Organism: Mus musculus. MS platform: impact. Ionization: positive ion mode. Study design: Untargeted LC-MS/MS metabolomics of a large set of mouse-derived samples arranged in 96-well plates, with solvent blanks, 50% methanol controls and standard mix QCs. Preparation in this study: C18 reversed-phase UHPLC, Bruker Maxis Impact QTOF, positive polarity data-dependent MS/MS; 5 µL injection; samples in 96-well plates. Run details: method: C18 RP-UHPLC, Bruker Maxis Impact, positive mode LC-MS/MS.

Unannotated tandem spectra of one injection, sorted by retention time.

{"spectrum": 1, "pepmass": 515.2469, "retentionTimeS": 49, "peaks": [[411.1859, 0.027], [304.1387, 0.029], [303.1383, 0.150], [302.1349, 1.000], [284.1248, 0.026], [214.1200, 0.055], [205.0827, 0.113], [187.1264, 0.040], [186.1241, 0.362], [169.0969, 0.068], [155.0814, 0.239], [141.1027, 0.094], [127.0864, 0.124], [70.0657, 0.057]]}

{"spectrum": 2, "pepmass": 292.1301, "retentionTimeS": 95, "peaks": [[205.0984, 0.081], [189.0728, 0.097], [188.0712, 1.000], [170.0606, 0.092], [159.0927, 0.059], [147.0624, 0.110], [146.0594, 0.483], [144.0776, 0.140], [117.0719, 0.055]]}

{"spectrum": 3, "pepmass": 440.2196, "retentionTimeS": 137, "peaks": [[385.1980, 0.081], [351.1391, 0.089], [328.1746, 0.052], [197.1063, 0.053], [177.1037, 0.108], [172.0719, 0.122], [129.1036, 0.052], [121.0840, 0.090], [120.0802, 1.000], [103.0519, 0.054]]}

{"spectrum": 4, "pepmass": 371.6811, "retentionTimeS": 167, "peaks": [[366.1354, 0.095], [365.1393, 0.063], [355.1563, 0.077], [339.1607, 0.051], [338.1248, 0.061], [322.1348, 0.090], [321.1098, 0.058], [280.1033, 0.054], [253.1096, 0.072], [252.1077, 0.244], [236.0935, 0.048], [235.0807, 0.342], [234.0970, 0.057], [224.1146, 0.154], [223.1541, 0.093], [217.0766, 0.048], [207.0869, 0.173], [199.1802, 0.046], [190.0594, 0.134], [179.0896, 0.067], [178.1342, 0.078], [165.0789, 0.071], [162.0637, 0.089], [154.0806, 0.071], [139.0869, 0.055], [134.0439, 0.061], [129.1008, 0.181], [120.0786, 0.141], [116.0362, 0.075], [111.0728, 0.081], [110.0709, 1.000], [104.0508, 0.114], [86.0969, 0.213], [61.0111, 0.065]]}

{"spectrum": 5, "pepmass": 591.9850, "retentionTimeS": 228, "peaks": [[523.2857, 0.029], [516.2415, 0.039], [497.2617, 0.033], [496.7636, 0.048], [467.7433, 0.039], [467.2453, 0.059], [454.7282, 0.030], [454.2222, 0.031], [429.2226, 0.040], [412.1911, 0.082], [358.2090, 0.042], [314.6635, 0.059], [314.1726, 0.042], [301.1556, 0.057], [279.1670, 0.034], [245.1253, 0.119], [235.1069, 0.101], [233.1604, 0.030], [227.1098, 0.038], [217.1323, 0.100], [216.0931, 0.037], [208.1142, 0.031], [207.1108, 0.181], [199.0698, 0.028], [186.0847, 0.028], [166.0836, 0.117], [162.0911, 0.073], [159.0927, 0.040], [129.1005, 0.083], [121.0831, 0.078], [120.0790, 1.000], [112.0846, 0.029], [110.0704, 0.031], [105.0659, 0.038], [101.0694, 0.034], [86.0958, 0.093]]}

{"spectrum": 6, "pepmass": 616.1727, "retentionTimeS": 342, "peaks": [[616.1728, 1.000], [614.1749, 0.072], [559.1660, 0.019], [558.1601, 0.151], [558.0100, 0.037], [557.1597, 0.358], [555.1689, 0.025], [540.0027, 0.057], [498.1489, 0.029], [477.9891, 0.032], [475.9941, 0.027], [455.9842, 0.028], [415.9662, 0.015], [413.9714, 0.011], [393.9669, 0.032], [331.9520, 0.017]]}

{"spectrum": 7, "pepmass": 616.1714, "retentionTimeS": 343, "peaks": [[616.1716, 1.000], [614.1765, 0.094], [559.1525, 0.018], [558.1640, 0.158], [558.0137, 0.028], [557.1591, 0.429], [556.1652, 0.023], [555.1625, 0.022], [543.1454, 0.015], [540.0012, 0.078], [499.1517, 0.014], [498.1580, 0.024], [477.9814, 0.049], [475.9789, 0.021], [415.9685, 0.026], [413.9754, 0.013], [393.9664, 0.013], [351.9628, 0.016], [331.9527, 0.016]]}

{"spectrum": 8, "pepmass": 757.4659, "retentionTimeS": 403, "peaks": [[757.4643, 1.000]]}

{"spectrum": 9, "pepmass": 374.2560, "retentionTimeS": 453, "peaks": [[355.2144, 0.117], [339.2065, 0.022], [338.2446, 0.023], [338.2071, 0.132], [337.2764, 0.021], [337.2025, 1.000], [320.1963, 0.068], [319.1946, 0.295], [263.2377, 0.127], [245.2249, 0.026], [223.0485, 0.081], [206.1191, 0.045], [197.1215, 0.052], [179.1783, 0.022], [175.1475, 0.022], [167.0214, 0.155], [163.1471, 0.032], [161.1292, 0.024], [149.1311, 0.022], [149.0108, 0.389], [147.1140, 0.040], [137.1309, 0.021], [135.1152, 0.060], [133.1009, 0.022], [131.0010, 0.350], [123.1205, 0.022], [121.1009, 0.034], [119.0867, 0.028], [112.9909, 0.038], [112.0283, 0.075], [109.0986, 0.057], [107.0857, 0.030], [99.0200, 0.050], [95.0839, 0.052], [81.0710, 0.059]]}

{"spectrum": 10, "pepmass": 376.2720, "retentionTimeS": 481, "peaks": [[357.2296, 0.288], [340.2238, 0.108], [339.2204, 1.000], [322.2126, 0.056], [321.2059, 0.389], [244.1526, 0.071], [223.0456, 0.265], [167.0219, 0.091], [149.0126, 0.260], [131.0022, 0.352], [121.0317, 0.159], [113.0305, 0.087], [112.9874, 0.054], [112.0276, 0.524], [81.0674, 0.068]]}

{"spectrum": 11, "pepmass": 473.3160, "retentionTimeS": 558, "peaks": [[473.3212, 0.051], [419.2601, 0.028], [418.2541, 0.106], [417.2525, 0.156], [363.1979, 0.044], [362.1953, 0.275], [361.1914, 1.000], [306.1310, 0.110], [305.1298, 0.497], [250.0656, 0.041], [249.0699, 0.224], [147.1169, 0.031]]}

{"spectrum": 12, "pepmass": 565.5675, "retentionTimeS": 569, "peaks": [[565.5679, 0.134], [328.3341, 0.060], [327.3362, 0.214], [311.3109, 0.267], [310.3103, 0.783], [309.3256, 0.190], [300.3058, 0.063], [299.3055, 0.140], [283.2812, 0.192], [282.2777, 1.000], [281.2942, 0.155]]}

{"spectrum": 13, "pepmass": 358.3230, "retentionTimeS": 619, "peaks": [[343.3000, 0.091], [273.2217, 0.107], [220.1761, 0.133], [219.1741, 1.000], [217.1600, 0.050], [205.1579, 0.044], [203.1434, 0.116], [161.0933, 0.064], [115.9630, 0.055]]}

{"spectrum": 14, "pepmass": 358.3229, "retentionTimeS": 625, "peaks": [[344.3055, 0.035], [343.3006, 0.154], [301.2556, 0.024], [274.2277, 0.022], [273.2234, 0.135], [220.1773, 0.145], [219.1742, 1.000], [217.1582, 0.055], [205.1584, 0.051], [204.1456, 0.036], [203.1440, 0.139], [163.1134, 0.025], [161.0932, 0.027], [117.9615, 0.021]]}

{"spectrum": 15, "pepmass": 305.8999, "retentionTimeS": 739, "peaks": [[282.8853, 0.151], [254.8907, 0.095], [253.8804, 0.159], [246.8662, 0.074], [240.8708, 0.055], [236.8782, 0.086], [233.8554, 0.060], [232.8586, 0.133], [230.8618, 0.057], [227.8970, 0.082], [226.8937, 1.000], [224.8977, 0.149], [222.8615, 0.206], [220.8827, 0.062], [218.8714, 0.089], [215.9028, 0.224], [213.8850, 0.080], [208.8833, 0.636], [207.8920, 0.082], [204.8521, 0.076], [198.8984, 0.070], [197.8889, 0.282], [196.8869, 0.057], [195.8712, 0.056], [194.8720, 0.053], [193.8589, 0.115], [190.8724, 0.275], [189.8769, 0.094], [180.8867, 0.097], [179.8805, 0.155], [172.8574, 0.057], [132.9648, 0.052], [117.9603, 0.066], [115.9789, 0.057]]}
